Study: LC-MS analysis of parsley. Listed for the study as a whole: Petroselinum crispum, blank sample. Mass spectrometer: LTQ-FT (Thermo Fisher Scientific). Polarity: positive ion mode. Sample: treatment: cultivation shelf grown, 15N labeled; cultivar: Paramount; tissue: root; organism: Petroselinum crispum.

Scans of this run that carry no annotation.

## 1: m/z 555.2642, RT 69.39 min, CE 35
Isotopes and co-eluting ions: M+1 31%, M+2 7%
180.9610 : 9.2
277.1621 : 3.7
406.3409 : 10.2
407.3329 : 100.0
425.2416 : 32.9
479.3840 : 14.0

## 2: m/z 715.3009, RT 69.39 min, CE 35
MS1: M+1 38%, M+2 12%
239.0847 : 11.8
257.1517 : 5.4
275.0316 : 27.0
405.2050 : 63.7
422.6551 : 6.9
423.3250 : 17.7
630.4549 : 5.6
631.3273 : 30.6
660.7732 : 4.5
661.4770 : 13.5
679.1780 : 15.8
696.6801 : 30.2
697.3353 : 100.0

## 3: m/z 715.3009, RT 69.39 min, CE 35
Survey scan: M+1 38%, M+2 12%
239.0562 : 7.9
257.1364 : 4.1
275.0655 : 26.9
405.3010 : 59.0
423.1508 : 21.7
631.3365 : 27.4
661.3552 : 12.6
679.2442 : 11.5
697.2463 : 100.0
698.3599 : 7.0

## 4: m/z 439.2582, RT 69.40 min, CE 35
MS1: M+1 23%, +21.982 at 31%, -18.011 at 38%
403.2246 : 5.4
421.2717 : 100.0

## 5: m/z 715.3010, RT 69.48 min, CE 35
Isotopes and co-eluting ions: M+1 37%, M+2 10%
239.0818 : 8.8
257.1531 : 4.2
275.0859 : 27.4
405.2930 : 57.2
423.1682 : 22.0
631.3618 : 27.5
661.3597 : 10.9
679.2642 : 11.8
697.2471 : 100.0
698.2968 : 10.4

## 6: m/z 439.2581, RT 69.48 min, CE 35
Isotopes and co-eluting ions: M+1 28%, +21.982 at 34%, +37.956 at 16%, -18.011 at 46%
403.4229 : 4.8
421.2725 : 100.0

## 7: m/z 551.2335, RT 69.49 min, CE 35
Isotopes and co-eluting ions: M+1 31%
403.2358 : 100.0
475.4124 : 4.8
533.3596 : 25.3

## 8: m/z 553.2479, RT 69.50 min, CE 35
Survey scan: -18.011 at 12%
277.2000 : 3.9
403.2892 : 3.3
404.4103 : 16.8
405.3279 : 100.0
423.1219 : 8.2
477.3533 : 8.5
534.3543 : 3.5
535.4348 : 6.9

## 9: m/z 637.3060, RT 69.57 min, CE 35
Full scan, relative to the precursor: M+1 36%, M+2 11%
191.1638 : 7.1
209.0953 : 11.2
239.0093 : 8.0
297.2288 : 13.1
315.1799 : 28.0
326.2842 : 7.7
359.2905 : 97.7
384.7278 : 8.4
385.4313 : 17.3
403.1993 : 28.5
489.4150 : 16.3
506.3890 : 12.4
507.3400 : 100.0
561.4214 : 14.7

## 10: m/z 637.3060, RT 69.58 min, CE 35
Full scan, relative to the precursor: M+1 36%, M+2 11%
191.1618 : 5.7
209.0594 : 8.6
239.1536 : 5.4
297.1547 : 10.5
315.1116 : 29.0
359.2504 : 68.8
360.2330 : 16.3
385.2016 : 17.9
403.2115 : 17.6
404.1284 : 5.2
489.2520 : 12.9
507.2801 : 100.0
508.2926 : 20.8
561.4844 : 13.8

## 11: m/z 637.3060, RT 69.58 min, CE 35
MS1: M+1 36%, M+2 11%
209.0860 : 11.2
315.1438 : 17.4
316.2313 : 15.7
359.2301 : 35.6
360.2424 : 59.4
361.1915 : 16.0
386.3301 : 18.5
404.2769 : 19.4
490.3229 : 19.8
507.4315 : 33.5
508.3367 : 100.0
509.4138 : 30.6
562.4228 : 13.2
620.5503 : 8.8

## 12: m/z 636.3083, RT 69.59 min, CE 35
297.1323 : 66.0
314.2029 : 20.1
357.2596 : 23.7
359.3304 : 85.9
383.3066 : 68.5
384.3221 : 25.7
385.4005 : 30.5
401.3275 : 18.8
487.2826 : 100.0
488.3555 : 39.0
489.3375 : 13.0
506.2795 : 77.6
507.2960 : 30.8
560.5112 : 14.6

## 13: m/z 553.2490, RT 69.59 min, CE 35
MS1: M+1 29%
277.2614 : 3.1
311.2383 : 3.5
404.4728 : 13.3
405.3314 : 100.0
423.1245 : 9.9
477.1942 : 9.9
535.2938 : 7.2

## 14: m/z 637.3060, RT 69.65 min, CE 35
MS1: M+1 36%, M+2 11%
191.2301 : 7.3
209.0649 : 15.3
239.0710 : 9.2
297.2751 : 12.7
315.0778 : 31.7
326.3461 : 7.0
359.1909 : 94.8
385.2941 : 25.1
403.1966 : 30.9
489.3374 : 19.0
506.4282 : 11.8
507.2812 : 100.0
561.4395 : 15.2
619.4331 : 7.2

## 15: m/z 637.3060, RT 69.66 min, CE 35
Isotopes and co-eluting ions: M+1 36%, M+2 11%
209.1264 : 9.7
239.1414 : 7.0
297.2168 : 10.6
315.1008 : 25.3
359.2301 : 69.1
360.3068 : 14.4
385.2559 : 15.3
403.2029 : 22.9
404.2473 : 5.4
489.3540 : 15.1
507.2764 : 100.0
508.3955 : 20.6
561.3212 : 10.6
619.4518 : 5.9

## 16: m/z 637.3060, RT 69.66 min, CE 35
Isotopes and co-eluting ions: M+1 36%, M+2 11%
297.1797 : 9.4
315.2382 : 20.6
316.1378 : 11.5
359.1954 : 31.8
360.2335 : 72.7
361.3281 : 16.5
386.2791 : 14.0
403.2005 : 8.2
404.2580 : 21.1
490.3652 : 22.0
507.4412 : 33.1
508.3170 : 100.0
509.3177 : 32.9
562.4151 : 13.8

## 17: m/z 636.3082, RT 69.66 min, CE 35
297.1139 : 62.2
314.2090 : 19.8
357.2280 : 27.4
359.1580 : 97.2
383.3875 : 57.3
384.3587 : 19.9
385.2565 : 28.2
403.3246 : 22.4
487.2698 : 100.0
488.2831 : 31.9
489.4182 : 15.7
506.2864 : 76.0
507.3965 : 31.6
560.4307 : 18.8

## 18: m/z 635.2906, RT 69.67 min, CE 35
205.1600 : 5.8
296.3144 : 6.3
297.1433 : 58.3
309.2152 : 6.9
350.1951 : 4.9
351.2659 : 5.9
357.2514 : 25.8
383.3466 : 73.5
385.4137 : 11.5
401.4130 : 12.6
419.2152 : 5.9
487.1953 : 100.0
505.2227 : 8.2
559.4722 : 12.3

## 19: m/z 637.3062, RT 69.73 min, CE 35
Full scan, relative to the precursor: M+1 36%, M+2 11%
209.0519 : 10.8
211.0822 : 5.7
239.0892 : 8.1
277.0844 : 5.3
297.1125 : 12.7
315.1584 : 25.8
325.3619 : 7.7
326.3402 : 6.3
359.2177 : 95.2
385.3218 : 16.3
403.2270 : 23.0
489.3141 : 18.1
507.1843 : 100.0
561.3811 : 17.4

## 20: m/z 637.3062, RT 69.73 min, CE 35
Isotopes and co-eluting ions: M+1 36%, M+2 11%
209.1390 : 11.5
239.0366 : 6.5
297.1169 : 7.2
315.1168 : 24.1
359.2064 : 66.3
360.3403 : 15.0
385.2990 : 10.6
403.2798 : 20.9
489.2518 : 17.4
507.2675 : 100.0
508.2731 : 23.9
561.4218 : 13.7
562.4975 : 6.6
619.5328 : 6.6

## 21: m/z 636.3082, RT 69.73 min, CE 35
297.1399 : 65.7
314.0558 : 20.6
357.2765 : 26.3
359.3335 : 95.4
383.3201 : 66.7
384.3360 : 29.7
385.3719 : 34.7
402.2651 : 19.5
403.2290 : 22.1
487.2508 : 100.0
488.3071 : 40.1
506.2822 : 94.5
507.3928 : 37.5
560.3958 : 19.7

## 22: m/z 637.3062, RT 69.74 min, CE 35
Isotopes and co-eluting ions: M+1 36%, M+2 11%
208.9860 : 9.4
315.1672 : 17.3
316.1779 : 13.7
359.2409 : 32.7
360.2303 : 64.8
361.2483 : 19.0
386.2473 : 13.4
403.1714 : 9.8
404.2435 : 20.1
490.3522 : 16.3
507.2634 : 20.3
508.2933 : 100.0
509.3986 : 26.4
562.3372 : 14.2

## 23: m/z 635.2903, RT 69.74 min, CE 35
205.0572 : 7.2
247.1456 : 6.3
297.1296 : 60.3
309.0716 : 10.0
357.2656 : 28.8
383.3172 : 87.2
385.3371 : 15.6
401.2407 : 15.7
418.0525 : 6.5
419.3077 : 6.4
486.5197 : 12.8
487.2776 : 100.0
505.2870 : 7.0
559.3381 : 13.5

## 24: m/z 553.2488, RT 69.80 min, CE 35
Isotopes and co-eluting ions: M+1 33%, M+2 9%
405.3049 : 100.0
423.2662 : 8.1
477.2312 : 8.4

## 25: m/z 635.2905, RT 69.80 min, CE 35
205.1395 : 11.2
296.3519 : 6.9
297.1222 : 73.4
309.2603 : 7.6
351.2761 : 6.9
357.2835 : 33.0
383.3225 : 97.0
385.4067 : 17.2
401.2297 : 15.7
431.1829 : 5.4
486.6903 : 26.6
487.3360 : 100.0
505.2103 : 8.9
559.5008 : 14.8

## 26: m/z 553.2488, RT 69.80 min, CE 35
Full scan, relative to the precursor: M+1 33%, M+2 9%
405.2903 : 100.0
406.3196 : 36.0
423.1431 : 11.3
424.2761 : 3.1
477.2654 : 7.6
478.2797 : 3.7

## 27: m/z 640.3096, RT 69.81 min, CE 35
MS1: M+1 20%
211.1273 : 9.4
316.1782 : 9.9
317.1903 : 16.8
359.1843 : 12.9
360.2424 : 22.8
361.2537 : 62.6
387.3511 : 14.9
405.2524 : 15.7
491.3748 : 9.7
508.4713 : 24.2
509.3156 : 100.0
510.3801 : 13.4
563.3666 : 16.1
621.4360 : 14.9

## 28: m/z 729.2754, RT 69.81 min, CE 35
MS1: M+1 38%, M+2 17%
476.8552 : 3.5
477.4824 : 7.2
580.5772 : 19.0
581.3895 : 100.0
599.2263 : 7.8

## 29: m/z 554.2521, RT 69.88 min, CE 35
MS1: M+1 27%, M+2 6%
405.2977 : 100.0
406.2971 : 33.0
423.1431 : 10.9
424.2124 : 3.1
477.2603 : 6.3

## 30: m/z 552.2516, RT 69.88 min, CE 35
404.2694 : 100.0
405.2899 : 41.2
422.1465 : 8.2
423.2915 : 3.9
476.2422 : 9.1
477.2999 : 3.1

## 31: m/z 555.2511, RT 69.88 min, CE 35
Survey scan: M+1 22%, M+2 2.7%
405.3080 : 28.5
406.3124 : 100.0
407.3109 : 45.8
424.1697 : 11.8
425.2408 : 4.0
478.3774 : 7.7
479.3577 : 4.4

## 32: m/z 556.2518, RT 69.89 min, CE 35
405.3014 : 16.3
406.3345 : 33.9
407.3054 : 100.0
408.2787 : 91.7
425.1661 : 9.7
426.1059 : 7.6
479.3615 : 6.0
480.3004 : 9.4
538.3811 : 3.3

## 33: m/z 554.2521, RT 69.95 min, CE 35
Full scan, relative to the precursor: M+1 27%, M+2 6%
405.2902 : 100.0
406.2872 : 45.0
423.2045 : 9.8
477.3137 : 8.1
478.3090 : 3.7

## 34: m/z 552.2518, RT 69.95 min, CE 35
404.2760 : 100.0
405.3083 : 40.5
422.1942 : 8.0
423.2981 : 4.0
476.2766 : 8.2
477.2974 : 4.1

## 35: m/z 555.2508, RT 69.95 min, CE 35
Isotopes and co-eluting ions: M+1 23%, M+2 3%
405.4814 : 38.0
406.3615 : 100.0
407.3083 : 42.7
424.2050 : 11.5
425.2268 : 3.3
478.3130 : 8.2
479.4045 : 4.3

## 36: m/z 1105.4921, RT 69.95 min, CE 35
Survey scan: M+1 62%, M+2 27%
527.6230 : 64.2
531.5208 : 59.1
696.5676 : 60.1
706.8470 : 100.0
844.2374 : 64.0
975.7310 : 83.2
1059.2954 : 94.3
1073.8506 : 47.8
1087.8628 : 77.6

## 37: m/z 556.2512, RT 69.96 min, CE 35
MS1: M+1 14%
405.2800 : 9.2
406.3483 : 26.3
407.3660 : 71.1
408.3863 : 100.0
425.1561 : 6.7
426.2054 : 6.9
479.5276 : 4.1
480.3387 : 8.3

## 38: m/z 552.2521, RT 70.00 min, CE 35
404.2856 : 100.0
405.3419 : 40.8
422.1680 : 8.0
423.1134 : 3.5
476.2698 : 5.8
477.3763 : 3.6

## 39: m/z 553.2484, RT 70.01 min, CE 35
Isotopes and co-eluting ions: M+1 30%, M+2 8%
405.3287 : 25.8
406.3221 : 100.0
407.3017 : 41.1
424.1761 : 11.6
478.2880 : 6.9
479.3164 : 4.2

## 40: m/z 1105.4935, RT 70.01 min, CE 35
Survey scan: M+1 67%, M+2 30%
915.5841 : 84.5
1001.3168 : 100.0
1076.9774 : 66.1

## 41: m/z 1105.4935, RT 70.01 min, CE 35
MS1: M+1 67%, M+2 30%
405.3377 : 19.3
406.6992 : 11.5
477.4544 : 39.4
553.3134 : 100.0
770.9452 : 9.4
864.4934 : 10.0
900.5337 : 29.4
944.7850 : 11.5
968.1067 : 15.5
975.6840 : 60.4
976.6608 : 24.2
1025.4644 : 18.0
1029.7904 : 27.9
1087.8071 : 42.8

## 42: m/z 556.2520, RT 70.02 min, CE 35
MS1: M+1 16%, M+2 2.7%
405.4265 : 11.2
406.3239 : 25.3
407.3057 : 75.7
408.2733 : 100.0
424.2217 : 3.4
425.2054 : 7.7
426.2404 : 7.9
479.3362 : 5.6
480.3273 : 12.9

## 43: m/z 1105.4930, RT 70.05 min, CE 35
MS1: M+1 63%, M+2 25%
619.8579 : 65.9
663.7606 : 100.0
1028.7937 : 27.1

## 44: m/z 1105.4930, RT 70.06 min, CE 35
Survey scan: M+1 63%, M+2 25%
405.2832 : 34.4
777.9150 : 31.4
829.3331 : 29.5
931.7689 : 40.6
974.4377 : 100.0
1030.7645 : 37.6
1068.5577 : 45.4

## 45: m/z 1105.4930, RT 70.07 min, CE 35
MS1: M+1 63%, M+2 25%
405.4213 : 34.4
406.3690 : 23.3
431.2625 : 3.5
477.2515 : 3.7
477.9400 : 4.4
553.3671 : 100.0
554.2231 : 64.4
555.5919 : 8.2
824.7638 : 3.8
957.5144 : 12.1
976.6559 : 7.9
1030.6851 : 8.0
1070.6982 : 4.1
1088.3960 : 3.9

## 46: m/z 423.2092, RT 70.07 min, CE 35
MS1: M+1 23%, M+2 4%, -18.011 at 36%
405.2563 : 100.0

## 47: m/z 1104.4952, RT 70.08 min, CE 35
532.2858 : 57.0
655.3870 : 100.0
932.4048 : 84.3
1086.1498 : 60.8

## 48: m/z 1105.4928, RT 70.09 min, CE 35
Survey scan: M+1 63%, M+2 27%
374.1381 : 30.2
519.4703 : 28.5
567.4568 : 100.0
796.8329 : 81.6
828.6302 : 28.7
913.8500 : 94.1
922.7218 : 38.6
945.8871 : 20.2
1043.3848 : 38.9
1087.5050 : 37.1

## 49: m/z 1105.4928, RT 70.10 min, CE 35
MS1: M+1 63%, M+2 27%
374.2368 : 5.3
405.4207 : 15.0
406.3428 : 16.5
407.6638 : 4.0
478.3666 : 15.5
553.2711 : 100.0
554.1780 : 77.7
699.4810 : 4.7
739.3738 : 4.1
941.6118 : 3.1
976.6890 : 16.7
986.9554 : 4.0
1074.5536 : 4.2
1088.5627 : 15.0

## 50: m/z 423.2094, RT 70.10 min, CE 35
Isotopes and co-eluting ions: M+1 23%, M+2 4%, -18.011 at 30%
405.2954 : 100.0

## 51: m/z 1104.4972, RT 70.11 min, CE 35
597.2258 : 66.5
816.3948 : 19.3
924.8555 : 100.0

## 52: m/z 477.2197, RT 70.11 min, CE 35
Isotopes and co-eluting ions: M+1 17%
170.9974 : 7.4
189.0128 : 8.5
217.0561 : 3.9
234.0440 : 5.6
235.0790 : 100.0
459.3624 : 3.8

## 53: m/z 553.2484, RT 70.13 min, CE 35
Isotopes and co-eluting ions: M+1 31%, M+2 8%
405.3472 : 100.0
423.2489 : 6.8
477.4466 : 6.7

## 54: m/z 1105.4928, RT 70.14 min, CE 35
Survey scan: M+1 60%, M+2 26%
405.2407 : 52.0
406.2940 : 42.3
536.3291 : 6.0
552.6608 : 9.9
553.3005 : 95.8
554.3641 : 100.0
579.6740 : 6.4
766.7292 : 5.8
829.5757 : 8.9
940.8826 : 6.1
1030.8431 : 11.2
1063.5112 : 15.4
1088.5363 : 18.8
1089.5308 : 5.7

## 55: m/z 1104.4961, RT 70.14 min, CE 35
605.0596 : 40.0
863.6084 : 62.3
928.3794 : 17.5
973.3718 : 100.0
992.0808 : 17.6
1059.9962 : 24.5

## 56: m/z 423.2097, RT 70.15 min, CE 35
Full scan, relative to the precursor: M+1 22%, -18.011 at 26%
405.3192 : 100.0

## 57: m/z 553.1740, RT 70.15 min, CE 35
405.2371 : 100.0
423.2241 : 6.3
477.3034 : 7.2

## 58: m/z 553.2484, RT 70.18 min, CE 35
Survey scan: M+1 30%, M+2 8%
405.2533 : 100.0
423.2654 : 7.6
477.3097 : 6.5

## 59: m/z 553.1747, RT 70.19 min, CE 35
405.3300 : 100.0
423.3000 : 7.0
477.3094 : 7.7

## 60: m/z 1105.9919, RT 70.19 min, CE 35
795.6883 : 16.2
799.4640 : 25.5
829.0848 : 46.1
925.5925 : 38.1
986.6685 : 21.8
1015.7594 : 24.5
1057.8715 : 100.0
1061.7670 : 40.4
1073.7269 : 40.5

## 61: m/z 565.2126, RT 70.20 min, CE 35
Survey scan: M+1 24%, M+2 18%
247.1198 : 4.7
273.2073 : 20.3
275.3052 : 3.5
293.2120 : 5.8
385.2451 : 100.0
417.4412 : 3.2
443.3195 : 3.6
461.2719 : 14.0
471.2979 : 3.4
489.2729 : 64.0
521.4003 : 4.0
537.3949 : 4.0
547.2287 : 20.7

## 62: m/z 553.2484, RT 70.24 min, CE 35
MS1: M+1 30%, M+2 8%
405.3211 : 100.0
423.2159 : 7.0
477.2266 : 8.1

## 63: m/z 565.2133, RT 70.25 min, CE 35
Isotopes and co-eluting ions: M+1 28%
247.0909 : 4.2
265.2307 : 3.4
273.2008 : 22.4
275.3059 : 4.0
293.1519 : 7.7
385.2455 : 100.0
386.2766 : 3.3
417.1559 : 4.2
461.2039 : 18.2
471.3462 : 5.3
489.2242 : 93.4
521.3995 : 5.8
537.5238 : 3.6
547.2305 : 25.0

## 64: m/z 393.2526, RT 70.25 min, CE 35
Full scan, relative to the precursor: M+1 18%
131.0087 : 23.6
143.0121 : 13.1
160.9849 : 100.0
375.3882 : 50.2

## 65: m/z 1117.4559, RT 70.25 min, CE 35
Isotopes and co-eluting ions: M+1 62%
534.4586 : 58.3
566.5325 : 31.8
777.8640 : 29.2
800.2856 : 60.8
845.2821 : 24.0
920.0277 : 29.2
922.6090 : 63.2
941.4556 : 63.2
954.6396 : 52.9
1040.8843 : 26.6
1066.2969 : 65.9
1073.9629 : 86.7
1098.5403 : 100.0

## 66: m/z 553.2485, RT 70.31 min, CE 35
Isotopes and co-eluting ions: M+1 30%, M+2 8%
405.3057 : 100.0
406.2946 : 39.4
423.1804 : 9.9
424.3171 : 3.4
477.3081 : 7.1
478.4130 : 3.5

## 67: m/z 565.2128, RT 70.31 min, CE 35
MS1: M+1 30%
247.0325 : 4.4
273.2584 : 24.1
275.1852 : 3.0
293.0325 : 9.3
385.2766 : 100.0
443.3817 : 3.6
461.3705 : 13.7
471.3386 : 4.4
489.2729 : 51.8
507.4229 : 3.2
521.4621 : 5.7
537.3603 : 3.9
546.4041 : 3.9
547.3160 : 17.9

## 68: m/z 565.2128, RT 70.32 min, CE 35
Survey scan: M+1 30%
247.1357 : 5.3
273.1763 : 23.3
293.1771 : 8.1
369.2736 : 4.8
385.2852 : 90.5
386.3858 : 25.8
461.2819 : 14.9
462.3214 : 5.7
471.2129 : 5.3
489.2179 : 100.0
490.2228 : 32.8
521.4047 : 6.7
547.3129 : 25.6
548.3126 : 9.8

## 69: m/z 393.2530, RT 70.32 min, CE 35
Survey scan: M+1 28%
114.9146 : 3.7
130.9611 : 23.6
142.9620 : 11.4
160.9332 : 100.0
375.3710 : 45.4

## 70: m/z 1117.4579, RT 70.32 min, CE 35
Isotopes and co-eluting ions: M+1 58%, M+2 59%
577.2200 : 24.6
635.4181 : 49.0
731.3763 : 39.6
750.5568 : 46.3
772.6889 : 19.3
802.7311 : 16.2
863.6213 : 18.3
920.0173 : 100.0
969.1550 : 40.6
1042.6494 : 15.0
1055.7444 : 37.2
1073.4652 : 16.0

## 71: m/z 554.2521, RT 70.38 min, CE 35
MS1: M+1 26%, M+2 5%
405.3035 : 100.0
406.3151 : 34.1
423.1575 : 11.0
477.2787 : 8.2
478.3185 : 3.2

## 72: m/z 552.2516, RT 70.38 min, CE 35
404.2849 : 100.0
405.2687 : 42.7
422.1175 : 8.8
423.2361 : 3.4
476.2825 : 7.8
477.3962 : 3.3

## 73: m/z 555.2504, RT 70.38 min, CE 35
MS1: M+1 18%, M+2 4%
405.3105 : 29.9
406.3021 : 100.0
407.2887 : 62.6
423.3817 : 4.3
424.2305 : 10.1
425.2827 : 4.2
478.3152 : 7.7
479.3810 : 5.3

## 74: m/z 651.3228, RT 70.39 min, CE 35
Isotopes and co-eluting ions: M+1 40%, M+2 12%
223.0613 : 12.5
271.1614 : 9.6
317.2155 : 10.3
329.1829 : 13.1
341.2603 : 20.3
373.2640 : 92.3
399.3683 : 11.0
417.4246 : 20.0
503.4384 : 9.6
519.0648 : 8.6
520.5009 : 20.5
521.3409 : 100.0
575.3817 : 15.0
633.3366 : 7.8

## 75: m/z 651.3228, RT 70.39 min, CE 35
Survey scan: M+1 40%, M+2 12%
223.0345 : 8.8
271.0883 : 6.2
277.1363 : 5.4
317.0544 : 5.4
329.1790 : 10.4
341.2693 : 14.1
373.2518 : 58.6
374.3179 : 11.3
399.2885 : 6.9
417.1382 : 13.7
503.3423 : 7.4
521.2604 : 100.0
522.2996 : 17.2
575.3906 : 9.1

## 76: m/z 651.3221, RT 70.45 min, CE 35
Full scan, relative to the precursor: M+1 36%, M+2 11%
223.1292 : 12.7
271.0875 : 7.6
317.2182 : 7.5
329.2556 : 14.1
341.1862 : 16.6
373.2516 : 83.9
399.3497 : 10.7
417.3979 : 16.9
503.3475 : 7.3
519.1334 : 5.7
520.5047 : 21.8
521.3209 : 100.0
575.4999 : 11.3
633.5251 : 6.7

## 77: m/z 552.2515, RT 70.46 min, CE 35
404.3114 : 100.0
405.3661 : 41.0
422.1014 : 9.1
423.1683 : 4.7
476.2842 : 7.4
477.3207 : 3.3

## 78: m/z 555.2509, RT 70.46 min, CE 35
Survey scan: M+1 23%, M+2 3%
405.3263 : 30.6
406.3365 : 100.0
407.3061 : 97.0
424.2190 : 10.9
425.1225 : 8.9
478.3582 : 8.5
479.3994 : 10.0

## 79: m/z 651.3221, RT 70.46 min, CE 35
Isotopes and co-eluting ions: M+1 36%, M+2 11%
223.0687 : 9.6
277.1677 : 7.5
317.2229 : 6.9
329.1685 : 9.2
341.3225 : 12.0
342.2687 : 4.4
373.2557 : 66.4
374.3268 : 13.0
399.2590 : 6.7
417.2202 : 18.2
503.3008 : 7.0
521.2536 : 100.0
522.3041 : 18.7
575.3643 : 10.0

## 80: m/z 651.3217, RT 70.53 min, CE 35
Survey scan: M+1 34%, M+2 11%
223.0981 : 13.0
271.1001 : 10.9
277.2516 : 6.0
317.2507 : 10.7
329.2603 : 10.7
341.1892 : 19.3
373.2443 : 84.5
399.3256 : 10.8
417.2064 : 20.4
503.3079 : 9.0
519.2120 : 7.2
520.4901 : 19.3
521.3749 : 100.0
575.4860 : 9.1

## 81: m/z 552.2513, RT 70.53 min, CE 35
404.2954 : 100.0
405.2861 : 42.3
422.1439 : 7.8
423.2359 : 3.9
476.2832 : 7.3
477.4035 : 4.3

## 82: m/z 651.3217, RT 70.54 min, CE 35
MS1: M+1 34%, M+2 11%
223.1305 : 10.1
277.1360 : 7.0
317.1113 : 7.4
329.2182 : 11.3
341.3970 : 11.2
373.2735 : 68.9
374.2381 : 14.8
399.3220 : 7.1
417.1715 : 16.3
503.4780 : 7.0
520.7111 : 9.4
521.3188 : 100.0
522.2778 : 18.5
575.4424 : 7.5

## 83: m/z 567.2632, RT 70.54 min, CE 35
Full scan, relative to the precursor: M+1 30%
385.2126 : 5.1
386.3413 : 10.0
418.4802 : 10.8
419.3294 : 100.0
437.2606 : 6.4
477.2926 : 8.6
490.1523 : 10.6
491.2861 : 19.4
548.4717 : 4.9
549.4312 : 6.1

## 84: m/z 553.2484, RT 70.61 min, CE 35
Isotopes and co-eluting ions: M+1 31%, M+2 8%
405.3078 : 100.0
423.3052 : 7.9
477.3346 : 8.8

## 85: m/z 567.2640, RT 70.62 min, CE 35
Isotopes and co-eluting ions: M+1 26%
386.2949 : 4.5
418.4708 : 10.5
419.3221 : 100.0
437.3065 : 7.0
477.2405 : 8.7
490.2498 : 3.9
491.3026 : 8.3
549.3226 : 5.3

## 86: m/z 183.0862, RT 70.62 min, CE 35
68.9257 : 3.8
111.0177 : 3.3
129.0558 : 12.6
141.9752 : 6.3
146.9666 : 63.7
164.9915 : 100.0

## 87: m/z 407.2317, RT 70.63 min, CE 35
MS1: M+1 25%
131.0314 : 3.6
193.1533 : 4.7
227.1179 : 14.1
259.2379 : 7.7
277.0875 : 7.3
343.2750 : 6.0
361.2439 : 9.6
370.8600 : 7.6
379.3829 : 3.2
389.2253 : 100.0

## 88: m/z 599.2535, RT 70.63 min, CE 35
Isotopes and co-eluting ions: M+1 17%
469.2750 : 3.2
491.2805 : 7.9
523.3701 : 5.2
566.4781 : 12.0
567.3532 : 100.0
581.3361 : 4.6

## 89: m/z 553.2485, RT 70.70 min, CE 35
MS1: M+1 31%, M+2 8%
404.3870 : 7.6
405.3257 : 100.0
423.1852 : 7.1
477.3112 : 7.9

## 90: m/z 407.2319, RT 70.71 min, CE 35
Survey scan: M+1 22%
131.0309 : 3.3
193.1911 : 5.5
227.0492 : 17.2
259.1736 : 8.8
277.0487 : 7.1
343.2927 : 5.2
361.2898 : 8.6
371.2767 : 38.1
379.2608 : 4.0
388.3895 : 7.7
389.3320 : 100.0

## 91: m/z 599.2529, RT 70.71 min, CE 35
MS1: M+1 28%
491.3854 : 6.1
567.2574 : 100.0
